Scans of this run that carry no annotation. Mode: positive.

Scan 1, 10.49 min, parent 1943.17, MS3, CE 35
<ions>
<p mz="1823.2966" intensity="0.26"/>
<p mz="1870.4546" intensity="0.48"/>
<p mz="1882.2478" intensity="0.25"/>
<p mz="1892.9761" intensity="0.28"/>
<p mz="1907.5332" intensity="1.00"/>
<p mz="1924.3831" intensity="0.32"/>
<p mz="1927.5220" intensity="0.31"/>
<p mz="1928.3523" intensity="0.22"/>
<p mz="1929.8967" intensity="0.27"/>
<p mz="1938.5005" intensity="0.24"/>
</ions>

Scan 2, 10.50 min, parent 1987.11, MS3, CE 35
<ions>
<p mz="1915.4851" intensity="0.25"/>
<p mz="1924.0251" intensity="1.00"/>
<p mz="1925.7222" intensity="0.23"/>
<p mz="1940.2510" intensity="0.43"/>
<p mz="1949.5095" intensity="0.29"/>
<p mz="1968.2144" intensity="0.21"/>
<p mz="1973.1599" intensity="0.20"/>
<p mz="1976.9719" intensity="0.44"/>
<p mz="1977.7917" intensity="0.59"/>
<p mz="1978.9580" intensity="0.38"/>
</ions>

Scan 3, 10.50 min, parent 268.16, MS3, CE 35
<ions>
<p mz="212.1260" intensity="1.00"/>
<p mz="252.1899" intensity="0.09"/>
</ions>

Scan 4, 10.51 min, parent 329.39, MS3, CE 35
<ions>
<p mz="245.1695" intensity="0.06"/>
<p mz="262.7052" intensity="0.11"/>
<p mz="297.4439" intensity="0.12"/>
<p mz="301.2662" intensity="0.08"/>
<p mz="306.3961" intensity="0.11"/>
<p mz="311.4890" intensity="0.10"/>
<p mz="312.3108" intensity="0.09"/>
<p mz="315.3398" intensity="0.33"/>
<p mz="320.4132" intensity="1.00"/>
<p mz="321.3174" intensity="0.22"/>
</ions>

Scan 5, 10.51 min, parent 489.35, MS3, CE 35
<ions>
<p mz="221.9889" intensity="0.14"/>
<p mz="240.2978" intensity="0.33"/>
<p mz="258.2472" intensity="0.16"/>
<p mz="339.3908" intensity="0.13"/>
<p mz="340.7740" intensity="0.05"/>
<p mz="357.3404" intensity="1.00"/>
<p mz="360.3080" intensity="0.05"/>
<p mz="371.5429" intensity="0.07"/>
<p mz="471.4414" intensity="0.62"/>
<p mz="472.5550" intensity="0.22"/>
</ions>

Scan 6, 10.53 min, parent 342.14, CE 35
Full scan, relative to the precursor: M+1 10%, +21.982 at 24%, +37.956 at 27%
<ions>
<p mz="162.0661" intensity="0.13"/>
<p mz="180.0426" intensity="0.04"/>
<p mz="306.2327" intensity="0.04"/>
<p mz="324.1288" intensity="1.00"/>
</ions>

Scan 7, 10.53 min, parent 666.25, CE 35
<ions>
<p mz="306.0784" intensity="0.04"/>
<p mz="402.3354" intensity="0.12"/>
<p mz="420.2927" intensity="0.06"/>
<p mz="432.3083" intensity="0.27"/>
<p mz="468.3401" intensity="0.43"/>
<p mz="530.0884" intensity="0.12"/>
<p mz="612.2414" intensity="0.19"/>
<p mz="620.2147" intensity="0.04"/>
<p mz="630.2357" intensity="1.00"/>
<p mz="648.2899" intensity="0.79"/>
</ions>

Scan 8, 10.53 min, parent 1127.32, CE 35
<ions>
<p mz="527.6630" intensity="0.47"/>
<p mz="529.1906" intensity="0.29"/>
<p mz="702.7657" intensity="0.25"/>
<p mz="754.8651" intensity="0.29"/>
<p mz="835.4805" intensity="0.35"/>
<p mz="922.4185" intensity="0.32"/>
<p mz="990.7064" intensity="1.00"/>
<p mz="1016.9462" intensity="0.49"/>
<p mz="1058.4126" intensity="0.58"/>
<p mz="1078.6588" intensity="0.91"/>
</ions>

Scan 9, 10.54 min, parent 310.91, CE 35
<ions>
<p mz="185.0497" intensity="0.03"/>
<p mz="226.0495" intensity="0.03"/>
<p mz="226.9233" intensity="0.07"/>
<p mz="242.8785" intensity="1.00"/>
<p mz="274.1760" intensity="0.04"/>
<p mz="292.1969" intensity="0.18"/>
<p mz="293.2277" intensity="0.03"/>
</ions>

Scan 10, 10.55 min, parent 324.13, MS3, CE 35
<ions>
<p mz="126.0454" intensity="0.66"/>
<p mz="143.8331" intensity="0.06"/>
<p mz="144.7416" intensity="0.05"/>
<p mz="156.9979" intensity="0.09"/>
<p mz="161.8928" intensity="0.89"/>
<p mz="214.4154" intensity="0.05"/>
<p mz="215.4644" intensity="0.04"/>
<p mz="260.0909" intensity="0.06"/>
<p mz="306.0930" intensity="1.00"/>
</ions>

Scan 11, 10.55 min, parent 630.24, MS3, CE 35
<ions>
<p mz="240.1762" intensity="0.11"/>
<p mz="257.8868" intensity="0.09"/>
<p mz="270.2580" intensity="0.09"/>
<p mz="368.0486" intensity="0.17"/>
<p mz="402.2636" intensity="0.20"/>
<p mz="432.2372" intensity="0.28"/>
<p mz="468.3380" intensity="1.00"/>
<p mz="546.2626" intensity="0.06"/>
<p mz="564.3391" intensity="0.10"/>
<p mz="612.3915" intensity="0.81"/>
</ions>

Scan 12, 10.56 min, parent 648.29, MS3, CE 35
<ions>
<p mz="468.3290" intensity="0.23"/>
<p mz="612.1230" intensity="0.09"/>
<p mz="630.3636" intensity="1.00"/>
</ions>

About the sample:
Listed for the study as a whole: food metagenome, blank sample
Mass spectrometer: LTQ-FT (Thermo Fisher Scientific)
Run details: organism: food metagenome; food: Yogurt
Title: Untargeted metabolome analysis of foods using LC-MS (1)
